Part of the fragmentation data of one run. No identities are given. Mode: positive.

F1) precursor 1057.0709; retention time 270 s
[191.0827, 233],[250.1887, 277],[441.7052, 289],
[502.8625, 271],[524.9254, 251],[553.9170, 239],
[818.9069, 233],[867.4627, 308],[943.9965, 1000],
[944.9648, 377]

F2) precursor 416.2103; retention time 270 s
[107.0830, 339],[131.0806, 345],[145.0756, 333],
[151.0780, 739],[163.1070, 321],[322.0872, 345],
[323.0636, 830],[324.0664, 764],[352.0833, 339],
[380.1196, 1000]

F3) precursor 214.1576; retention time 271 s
[132.0774, 262],[144.9749, 257],[156.0801, 723],
[170.0953, 535],[171.1016, 743],[172.1094, 228],
[173.1112, 213],[184.1063, 282],[184.1283, 277],
[214.1550, 1000]

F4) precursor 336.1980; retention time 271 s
[128.0504, 1000],[146.0586, 696],[150.1304, 342],
[152.1411, 400],[173.0673, 596],[225.0646, 269],
[242.0850, 539],[261.1134, 373],[266.1839, 285],
[301.2273, 265]

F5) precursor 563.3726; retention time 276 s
[229.0426, 124],[282.1137, 144],[285.1104, 183],
[341.0516, 115],[354.8851, 158],[361.1733, 158],
[368.1644, 141],[507.6545, 118],[557.7418, 118],
[563.3715, 1000]

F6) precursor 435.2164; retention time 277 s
[112.1110, 1000],[123.0813, 742],[135.0813, 411],
[151.0754, 411],[163.1087, 579],[191.1031, 407],
[310.0924, 455],[323.0901, 459],[404.1310, 397],
[409.1942, 455]

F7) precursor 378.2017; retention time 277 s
[153.1364, 381],[161.0985, 384],[311.0858, 694],
[312.0976, 489],[323.0924, 995],[324.0983, 1000],
[325.1047, 545],[338.1127, 489],[339.1165, 448],
[340.1263, 707]

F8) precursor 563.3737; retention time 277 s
[135.0890, 38],[267.0948, 33],[273.1828, 40],
[319.2542, 33],[356.1165, 54],[369.1547, 38],
[385.1022, 38],[390.1063, 40],[406.0299, 37],
[563.3731, 1000]

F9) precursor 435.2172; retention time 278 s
[95.0846, 628],[112.1090, 914],[123.0802, 579],
[151.0744, 515],[163.1103, 703],[191.1027, 538],
[323.0925, 646],[324.0951, 613],[325.0976, 763],
[423.1964, 1000]

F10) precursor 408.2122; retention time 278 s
[123.0782, 380],[145.1012, 331],[310.0816, 343],
[311.0915, 453],[322.0798, 411],[323.0886, 538],
[324.0964, 1000],[325.1015, 477],[338.1093, 660],
[340.1254, 424]

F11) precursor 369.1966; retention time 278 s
[119.0239, 630],[126.1412, 620],[135.0820, 1000],
[136.0762, 490],[146.1086, 650],[153.0730, 510],
[199.0246, 480],[223.0786, 650],[261.0753, 530],
[352.1236, 500]

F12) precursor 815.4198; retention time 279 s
[112.1069, 436],[123.0839, 208],[201.1389, 194],
[322.0924, 280],[424.2060, 194],[441.1665, 190],
[652.2712, 194],[659.3052, 232],[744.4977, 218],
[815.4131, 1000]

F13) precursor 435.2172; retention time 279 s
[105.0675, 322],[112.1100, 1000],[123.0796, 406],
[135.0787, 508],[137.0966, 412],[151.0731, 423],
[191.1028, 330],[309.0780, 302],[323.0910, 338],
[324.0943, 673]

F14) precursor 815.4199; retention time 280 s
[109.0635, 551],[122.0679, 531],[123.0794, 541],
[135.0772, 582],[175.1115, 500],[184.1581, 500],
[201.1302, 531],[323.0908, 612],[715.1979, 520],
[755.4067, 1000]

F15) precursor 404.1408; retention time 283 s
[117.0593, 564],[156.9436, 436],[160.1121, 1000],
[170.0895, 436],[171.1008, 604],[218.9507, 574],
[227.0289, 465],[248.8622, 485],[318.0885, 475],
[389.0216, 446]

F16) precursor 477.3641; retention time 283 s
[174.1632, 104],[197.0744, 88],[250.1750, 1000],
[251.1375, 109],[251.1798, 199],[274.8993, 93],
[293.0564, 86],[336.6514, 91],[363.3986, 95],
[408.3148, 99]

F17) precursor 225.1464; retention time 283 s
[121.0639, 141],[121.1002, 134],[127.0760, 159],
[149.0567, 132],[149.0950, 143],[151.0772, 121],
[177.0881, 265],[195.1006, 351],[210.1233, 521],
[225.1474, 1000]

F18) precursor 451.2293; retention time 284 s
[106.9536, 593],[109.0635, 571],[121.1045, 659],
[129.0663, 561],[151.0763, 1000],[207.1363, 648],
[224.1500, 571],[341.1805, 615],[354.9265, 615],
[371.9859, 626]

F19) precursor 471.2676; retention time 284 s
[58.0252, 239],[115.9517, 231],[161.0849, 244],
[208.1115, 235],[232.9238, 218],[246.8504, 222],
[247.1271, 897],[250.1749, 1000],[251.1281, 235],
[283.1478, 214]

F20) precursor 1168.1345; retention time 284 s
[247.1279, 1000],[248.1411, 302],[250.1827, 246],
[251.1628, 235],[679.0814, 268],[773.5817, 251],
[863.0024, 262],[920.9482, 246],[943.9953, 419],
[944.9731, 324]

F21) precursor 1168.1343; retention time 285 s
[107.9688, 240],[203.7869, 265],[245.1490, 265],
[247.1313, 1000],[248.1342, 235],[251.1261, 424],
[253.1159, 260],[631.3202, 235],[911.1286, 255],
[943.9889, 286]

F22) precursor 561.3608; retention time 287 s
[138.0639, 333],[271.9142, 312],[291.1242, 319],
[303.2982, 312],[303.9676, 333],[353.8099, 370],
[387.1943, 319],[404.9914, 326],[417.2070, 348],
[561.3530, 1000]

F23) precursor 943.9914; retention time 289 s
[132.9781, 396],[134.9964, 342],[336.8670, 369],
[485.7602, 369],[562.7172, 342],[641.5388, 414],
[696.7473, 360],[817.6156, 351],[859.5620, 487],
[943.9862, 1000]

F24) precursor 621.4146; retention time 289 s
[95.0913, 221],[199.0723, 242],[206.1521, 195],
[250.8979, 186],[350.0723, 225],[377.1711, 195],
[394.0077, 225],[446.0839, 186],[583.9291, 199],
[621.4198, 1000]

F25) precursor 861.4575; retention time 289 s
[95.0816, 479],[133.0952, 462],[175.1207, 479],
[287.8495, 445],[395.1780, 420],[709.7211, 437],
[728.3370, 538],[769.4060, 521],[829.4390, 1000],
[830.4335, 538]

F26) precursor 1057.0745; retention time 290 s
[136.0728, 462],[297.1115, 473],[341.1658, 505],
[447.1776, 462],[592.9579, 452],[636.5926, 452],
[792.5972, 430],[824.2480, 409],[887.6051, 409],
[943.9706, 1000]

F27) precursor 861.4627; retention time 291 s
[105.0682, 219],[152.0281, 227],[161.0900, 210],
[463.1607, 240],[756.4028, 445],[811.4160, 214],
[829.4462, 1000],[830.4348, 643],[832.4341, 231],
[861.4585, 525]

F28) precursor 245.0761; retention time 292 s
[102.0844, 307],[111.0221, 436],[128.0507, 386],
[139.9624, 544],[158.0978, 525],[160.0559, 327],
[172.0760, 436],[187.1005, 1000],[230.9202, 356],
[243.1493, 356]

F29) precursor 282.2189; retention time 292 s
[105.0703, 301],[166.9785, 307],[168.0605, 331],
[169.9157, 307],[170.0948, 356],[196.1112, 570],
[197.1211, 472],[210.1249, 534],[240.1634, 301],
[282.2226, 1000]

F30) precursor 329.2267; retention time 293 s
[105.0703, 449],[121.0804, 367],[125.0904, 408],
[156.0920, 398],[201.1445, 439],[202.1030, 1000],
[212.1102, 449],[215.1270, 398],[227.0889, 571],
[227.9205, 623]

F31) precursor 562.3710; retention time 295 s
[108.8662, 400],[213.9288, 416],[219.1739, 1000],
[315.8845, 464],[362.2745, 456],[363.2740, 640],
[365.1348, 440],[434.0092, 512],[481.3571, 400],
[522.7942, 472]

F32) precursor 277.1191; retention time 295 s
[122.0629, 436],[128.9510, 396],[146.0989, 366],
[162.1427, 396],[198.9314, 1000],[200.0987, 376],
[219.1069, 396],[234.9392, 406],[235.1754, 426],
[250.1639, 366]

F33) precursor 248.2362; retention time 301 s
[59.9189, 168],[75.0149, 197],[134.0982, 209],
[147.0990, 201],[150.0662, 201],[162.9369, 225],
[163.1370, 328],[192.1712, 180],[245.1584, 172],
[248.2365, 1000]

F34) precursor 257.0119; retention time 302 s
[93.0296, 444],[123.9532, 385],[128.0599, 600],
[140.9650, 489],[141.0678, 563],[149.0147, 970],
[165.0059, 415],[169.9961, 407],[179.0235, 1000],
[193.0386, 682]

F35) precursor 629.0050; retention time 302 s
[97.8891, 188],[253.0411, 191],[257.0127, 236],
[259.0093, 295],[324.9991, 1000],[326.9964, 462],
[328.0099, 208],[376.9806, 417],[378.9848, 219],
[626.3489, 198]

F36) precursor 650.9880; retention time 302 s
[271.8945, 244],[290.9716, 906],[316.3444, 261],
[345.9655, 250],[346.9862, 1000],[347.2031, 306],
[348.9757, 661],[350.9815, 322],[455.9028, 339],
[493.0208, 267]

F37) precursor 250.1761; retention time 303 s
[45.0050, 495],[107.9481, 474],[146.0844, 716],
[150.1198, 526],[168.9958, 600],[177.0090, 537],
[184.9180, 737],[211.9798, 495],[241.9898, 537],
[248.2377, 1000]

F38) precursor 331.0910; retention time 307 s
[159.0225, 358],[166.0743, 404],[178.0724, 413],
[229.1811, 330],[256.8950, 376],[266.1292, 321],
[268.2635, 1000],[271.0811, 486],[293.1414, 358],
[311.2634, 468]

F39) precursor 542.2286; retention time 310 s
[136.0760, 222],[170.9809, 234],[212.0484, 347],
[291.0696, 226],[306.0932, 268],[332.0766, 226],
[335.0571, 230],[409.1716, 339],[496.2218, 1000],
[498.2181, 305]

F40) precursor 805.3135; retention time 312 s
[303.1129, 96],[341.8901, 100],[437.1901, 1000],
[438.1977, 262],[438.3311, 135],[439.1856, 217],
[465.0770, 111],[563.1464, 107],[627.8389, 96],
[672.3703, 113]

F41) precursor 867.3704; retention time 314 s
[324.9944, 34],[408.8416, 32],[437.8070, 38],
[447.2950, 32],[452.4836, 43],[453.1642, 1000],
[454.1700, 198],[455.1640, 157],[457.1537, 32],
[597.7606, 32]

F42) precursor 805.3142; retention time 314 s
[259.1906, 110],[261.1329, 105],[299.3523, 117],
[307.9747, 117],[437.1891, 1000],[438.1875, 269],
[439.2002, 145],[442.4671, 122],[561.1360, 105],
[662.6152, 105]

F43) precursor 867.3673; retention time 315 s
[310.0111, 44],[328.9572, 41],[356.2551, 57],
[438.1946, 42],[453.1663, 1000],[454.0389, 46],
[454.1735, 211],[455.1713, 167],[455.9325, 39],
[679.7764, 43]

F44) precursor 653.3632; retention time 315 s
[303.1292, 88],[310.1513, 90],[312.0717, 80],
[316.8366, 90],[385.8599, 101],[398.2026, 75],
[437.1926, 1000],[438.1935, 314],[439.1905, 224],
[495.1931, 78]

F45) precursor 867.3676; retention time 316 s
[105.0274, 133],[336.8961, 136],[380.9377, 151],
[402.2004, 136],[453.1637, 1000],[453.4200, 148],
[454.1646, 312],[455.1542, 154],[654.5502, 145],
[859.5443, 170]

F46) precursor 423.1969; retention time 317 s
[111.9109, 308],[125.0526, 350],[137.0577, 329],
[165.0346, 482],[188.0683, 448],[201.9866, 315],
[229.0781, 322],[254.1429, 364],[310.1689, 322],
[423.1977, 1000]

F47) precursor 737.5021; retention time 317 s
[158.9623, 105],[177.0540, 138],[408.9787, 110],
[422.7626, 110],[498.4540, 151],[506.1266, 120],
[570.3491, 141],[639.2164, 115],[681.0485, 118],
[737.5013, 1000]

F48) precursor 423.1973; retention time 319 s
[123.1170, 241],[138.0896, 257],[143.0880, 257],
[165.9692, 289],[204.9079, 262],[309.1111, 241],
[323.0384, 289],[372.8117, 257],[420.1882, 300],
[423.2000, 1000]

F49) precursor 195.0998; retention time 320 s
[94.9709, 495],[103.0055, 527],[104.0566, 538],
[109.0281, 473],[115.0574, 570],[120.0967, 495],
[121.0270, 1000],[142.0683, 548],[149.0632, 548],
[167.0529, 634]

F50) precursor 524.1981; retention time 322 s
[235.0977, 201],[245.1459, 192],[257.0145, 169],
[288.0533, 176],[288.9141, 153],[290.0147, 211],
[291.1546, 249],[391.9203, 169],[468.1349, 211],
[524.1990, 1000]

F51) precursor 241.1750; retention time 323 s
[99.1238, 438],[152.0330, 428],[156.0833, 384],
[170.0912, 428],[171.1044, 428],[172.1099, 1000],
[179.0832, 527],[181.0142, 366],[181.0865, 384],
[209.1090, 384]

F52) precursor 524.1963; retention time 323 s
[177.0196, 366],[216.0212, 253],[230.9111, 232],
[257.0131, 397],[272.0279, 258],[272.1079, 247],
[312.1773, 232],[360.0862, 335],[409.9494, 258],
[524.1906, 1000]

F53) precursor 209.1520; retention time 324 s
[122.0702, 437],[133.1029, 534],[136.1180, 466],
[137.0588, 476],[146.0291, 456],[149.0900, 893],
[149.1484, 660],[172.8078, 592],[179.1035, 1000],
[194.1273, 456]

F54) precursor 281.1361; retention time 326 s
[95.0486, 428],[105.0705, 1000],[133.0635, 724],
[134.0637, 438],[144.9727, 419],[177.0593, 419],
[181.0705, 571],[183.1144, 448],[187.0598, 457],
[198.1270, 438]

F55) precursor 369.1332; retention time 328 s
[61.0225, 436],[71.9304, 544],[139.1559, 426],
[142.9784, 594],[145.0260, 1000],[149.0633, 515],
[159.1782, 436],[176.0410, 535],[191.0278, 456],
[202.0940, 456]

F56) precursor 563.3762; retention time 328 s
[123.1236, 544],[124.1194, 574],[136.9738, 525],
[168.0011, 535],[170.8639, 456],[203.8692, 436],
[227.9204, 515],[393.8494, 505],[437.2076, 574],
[563.3797, 1000]

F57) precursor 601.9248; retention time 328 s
[100.1097, 1000],[143.0808, 505],[182.9931, 619],
[194.1186, 505],[199.1407, 485],[241.2101, 505],
[269.8536, 474],[298.2171, 505],[420.4698, 505],
[437.1855, 711]

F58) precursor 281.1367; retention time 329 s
[93.0315, 342],[101.9456, 300],[105.0722, 400],
[112.0393, 375],[133.0623, 1000],[134.0704, 458],
[162.0208, 492],[197.1216, 375],[226.1268, 433],
[229.1509, 300]

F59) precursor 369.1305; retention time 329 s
[60.0453, 348],[88.8839, 364],[117.0323, 689],
[146.0265, 348],[150.9842, 515],[166.0716, 394],
[177.0521, 1000],[192.9914, 356],[253.0895, 402],
[282.2707, 379]

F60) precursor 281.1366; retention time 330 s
[103.0479, 522],[105.0681, 242],[107.0832, 198],
[133.0628, 1000],[142.1252, 198],[170.9341, 220],
[196.0868, 346],[211.1371, 231],[221.1146, 286],
[230.9078, 269]

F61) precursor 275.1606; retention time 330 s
[101.1393, 800],[102.9933, 854],[109.1008, 1000],
[123.0705, 836],[132.0568, 1000],[160.1136, 927],
[163.1324, 927],[176.1336, 836],[213.1287, 800],
[231.2104, 927]

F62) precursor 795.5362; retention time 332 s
[110.9129, 281],[175.9406, 245],[263.1244, 305],
[323.1741, 509],[385.1327, 245],[429.2820, 234],
[437.0950, 263],[618.7352, 293],[748.8151, 251],
[795.5478, 1000]

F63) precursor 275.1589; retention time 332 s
[134.0958, 406],[142.9284, 613],[163.1299, 1000],
[172.0679, 387],[184.1067, 434],[186.1405, 490],
[186.9180, 377],[234.1189, 443],[235.1738, 406],
[236.0904, 406]

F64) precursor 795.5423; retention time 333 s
[323.0416, 182],[323.1489, 166],[336.1107, 182],
[455.0824, 154],[491.8983, 162],[507.0938, 151],
[527.1348, 197],[558.1457, 147],[587.2131, 151],
[795.5374, 1000]

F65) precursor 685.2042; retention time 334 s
[279.2095, 74],[298.0327, 160],[301.0420, 73],
[316.2625, 73],[317.3750, 99],[353.1469, 76],
[353.7496, 76],[354.0966, 1000],[355.1000, 310],
[356.0934, 259]

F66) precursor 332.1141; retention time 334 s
[96.0310, 188],[111.1184, 181],[123.0454, 309],
[154.0147, 1000],[157.0148, 194],[212.0670, 296],
[213.0805, 484],[231.0449, 184],[276.0523, 559],
[285.0429, 207]

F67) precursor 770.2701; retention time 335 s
[177.9979, 472],[277.1443, 443],[303.1245, 745],
[352.1753, 509],[355.1001, 660],[405.1552, 425],
[425.8699, 453],[437.1922, 1000],[439.1863, 425],
[573.3614, 481]

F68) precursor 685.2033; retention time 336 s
[117.0902, 418],[120.0856, 443],[300.0376, 385],
[300.8829, 426],[339.0800, 385],[354.0947, 1000],
[355.1041, 549],[382.6909, 467],[463.9781, 369],
[470.8633, 377]

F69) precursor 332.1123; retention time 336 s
[54.9805, 369],[154.0135, 1000],[167.0013, 469],
[198.9370, 385],[233.0221, 362],[257.9005, 423],
[257.9612, 362],[259.8861, 400],[278.0490, 354],
[290.0785, 369]

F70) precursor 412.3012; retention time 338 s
[74.0286, 163],[92.8588, 169],[105.0683, 497],
[107.0915, 319],[119.0854, 548],[123.1179, 175],
[133.0635, 1000],[172.1280, 184],[324.2126, 166],
[340.3129, 172]

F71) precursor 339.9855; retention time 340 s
[123.1160, 527],[127.0054, 591],[180.0816, 1000],
[182.0933, 634],[206.0633, 667],[216.0414, 699],
[242.0353, 677],[243.0409, 624],[244.0238, 581],
[264.0518, 548]

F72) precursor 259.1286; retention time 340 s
[155.0838, 442],[156.1416, 389],[158.0676, 537],
[180.0779, 463],[181.0890, 1000],[182.1029, 495],
[217.0842, 389],[240.1693, 421],[243.0466, 400],
[257.1980, 474]

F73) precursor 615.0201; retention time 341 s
[155.1161, 505],[170.0894, 561],[183.1169, 539],
[275.0376, 549],[283.1375, 593],[291.1612, 517],
[291.9735, 483],[318.0048, 1000],[330.0083, 483],
[353.9743, 494]

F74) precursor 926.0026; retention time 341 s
[298.0038, 87],[351.7721, 90],[561.9659, 112],
[565.9649, 95],[606.9932, 92],[628.9863, 93],
[790.0092, 195],[922.0044, 1000],[923.0153, 391],
[924.0140, 108]

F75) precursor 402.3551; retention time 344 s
[166.1487, 135],[212.1449, 127],[217.1782, 166],
[249.0756, 161],[258.9888, 135],[282.0535, 124],
[282.9367, 161],[283.2613, 1000],[284.2621, 369],
[297.0564, 124]

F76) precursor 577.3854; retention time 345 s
[142.0873, 364],[158.0877, 495],[170.1492, 384],
[213.8937, 505],[268.1690, 515],[273.1693, 424],
[302.0688, 364],[442.1072, 424],[505.1820, 374],
[577.3887, 1000]

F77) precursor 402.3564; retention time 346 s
[108.0473, 500],[126.9853, 500],[134.0959, 549],
[157.0907, 500],[254.1509, 1000],[255.1434, 490],
[283.2609, 559],[284.2641, 696],[285.2650, 510],
[311.3056, 510]

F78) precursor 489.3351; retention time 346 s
[250.1794, 260],[261.1426, 240],[263.1988, 247],
[324.9048, 247],[328.8886, 272],[374.8412, 316],
[383.1239, 297],[419.1769, 240],[424.7907, 304],
[489.3409, 1000]

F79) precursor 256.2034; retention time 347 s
[115.0595, 167],[138.0802, 170],[149.0535, 173],
[156.0832, 325],[158.0947, 224],[171.1008, 1000],
[184.1117, 202],[212.9660, 214],[254.1713, 164],
[256.2039, 697]

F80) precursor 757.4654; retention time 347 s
[94.0363, 134],[146.1012, 115],[299.7622, 149],
[331.1628, 143],[390.2903, 128],[398.9374, 128],
[410.2191, 131],[414.2846, 122],[432.8442, 119],
[757.4678, 1000]

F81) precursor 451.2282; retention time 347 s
[110.0572, 271],[145.0205, 250],[270.9335, 214],
[322.2516, 297],[348.8477, 271],[367.1872, 214],
[373.1458, 219],[422.8646, 229],[443.1078, 229],
[451.2277, 1000]

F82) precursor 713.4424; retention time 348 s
[132.9802, 139],[172.0732, 136],[287.1432, 158],
[403.9223, 139],[469.9443, 173],[494.9049, 146],
[528.8043, 149],[641.3364, 136],[710.9828, 155],
[713.4451, 1000]

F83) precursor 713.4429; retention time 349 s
[131.0706, 118],[197.1083, 146],[215.0830, 116],
[347.1806, 131],[355.8531, 126],[407.1815, 118],
[437.1825, 123],[484.7950, 121],[570.8337, 123],
[713.4429, 1000]

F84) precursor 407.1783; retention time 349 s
[98.9751, 378],[113.1122, 410],[116.0695, 372],
[126.0315, 340],[142.0114, 372],[173.1009, 346],
[225.1134, 359],[273.1100, 641],[323.2242, 539],
[407.1772, 1000]

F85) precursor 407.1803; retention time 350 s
[105.0702, 370],[133.0553, 309],[133.0682, 296],
[153.1418, 327],[189.0202, 333],[242.9133, 309],
[282.1437, 358],[292.9778, 340],[319.8622, 333],
[407.1841, 1000]

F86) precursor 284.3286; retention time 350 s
[105.0722, 86],[114.0158, 107],[171.1033, 105],
[185.1183, 92],[200.1097, 90],[203.1395, 82],
[204.9734, 101],[213.0988, 97],[265.8598, 90],
[284.3292, 1000]

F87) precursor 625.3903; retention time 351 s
[158.0852, 92],[201.1105, 108],[202.0855, 98],
[214.1237, 126],[309.9164, 112],[319.0262, 96],
[407.1768, 106],[447.5182, 98],[621.4119, 139],
[625.3904, 1000]

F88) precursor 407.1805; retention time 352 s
[123.1125, 500],[132.0729, 480],[145.0985, 490],
[147.1254, 510],[156.0944, 1000],[178.0485, 520],
[180.0780, 579],[231.0743, 471],[262.8468, 510],
[265.1268, 520]

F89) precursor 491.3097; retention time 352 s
[179.1124, 198],[236.1700, 161],[257.1491, 1000],
[258.1514, 216],[275.1636, 185],[281.1551, 179],
[283.1476, 188],[290.0721, 222],[311.1216, 201],
[372.8115, 161]

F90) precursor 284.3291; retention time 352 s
[72.0351, 75],[117.0731, 86],[127.0054, 67],
[147.1152, 103],[172.1072, 67],[173.0930, 72],
[184.1078, 82],[203.0997, 79],[217.0901, 72],
[284.3301, 1000]

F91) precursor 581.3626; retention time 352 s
[82.9949, 146],[155.0615, 122],[190.0002, 120],
[195.0625, 144],[200.8706, 111],[295.2169, 127],
[325.1272, 127],[337.0530, 125],[544.2952, 113],
[581.3625, 1000]

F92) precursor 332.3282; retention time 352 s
[91.0516, 656],[131.0815, 420],[183.1762, 443],
[184.1230, 412],[240.2591, 1000],[241.2652, 542],
[252.1730, 435],[302.1586, 458],[330.3122, 534],
[332.3271, 450]

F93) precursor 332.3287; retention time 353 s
[121.0651, 255],[121.1065, 271],[177.9581, 281],
[198.0455, 245],[219.0407, 245],[240.2673, 1000],
[241.2625, 344],[242.2776, 276],[314.1635, 245],
[332.3254, 516]

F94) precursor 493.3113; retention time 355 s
[111.0387, 119],[172.0626, 125],[201.1244, 104],
[219.0033, 117],[283.9149, 96],[307.1402, 98],
[338.8896, 106],[350.2989, 127],[435.2117, 112],
[493.3081, 1000]

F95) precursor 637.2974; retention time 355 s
[117.0644, 320],[156.9434, 307],[173.1033, 294],
[272.9749, 307],[278.0628, 294],[337.1020, 314],
[353.1451, 1000],[404.2421, 314],[611.8868, 320],
[635.4330, 621]

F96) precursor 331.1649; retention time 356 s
[91.0532, 248],[122.0656, 218],[160.9357, 252],
[165.9434, 228],[171.9896, 243],[219.0403, 1000],
[221.1264, 233],[240.2680, 381],[248.9027, 233],
[299.1318, 223]

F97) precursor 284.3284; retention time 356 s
[103.0559, 914],[134.9522, 1000],[144.0919, 793],
[150.1246, 724],[163.0993, 776],[170.0919, 811],
[180.0939, 879],[210.1087, 862],[240.1724, 707],
[268.2177, 724]

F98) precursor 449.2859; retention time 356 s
[209.0656, 295],[225.1491, 271],[238.9955, 307],
[273.9889, 325],[274.8659, 277],[290.0178, 361],
[341.2352, 277],[441.0696, 289],[447.3000, 295],
[449.2890, 1000]

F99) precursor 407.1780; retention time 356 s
[105.0742, 363],[116.9417, 387],[133.0644, 541],
[187.9289, 331],[253.1347, 436],[257.8943, 452],
[297.8766, 363],[333.2523, 355],[341.2356, 339],
[405.2566, 1000]

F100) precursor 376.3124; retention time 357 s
[95.0854, 336],[102.0923, 1000],[123.1190, 427],
[140.1407, 741],[150.0904, 336],[193.0826, 364],
[203.1148, 371],[368.1069, 406],[368.3592, 482],
[369.3502, 336]

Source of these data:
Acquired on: maXis
Dose: 10 µM
Run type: standard
Extract: methanol
Dataset: NIH Pharmacologically Active Library
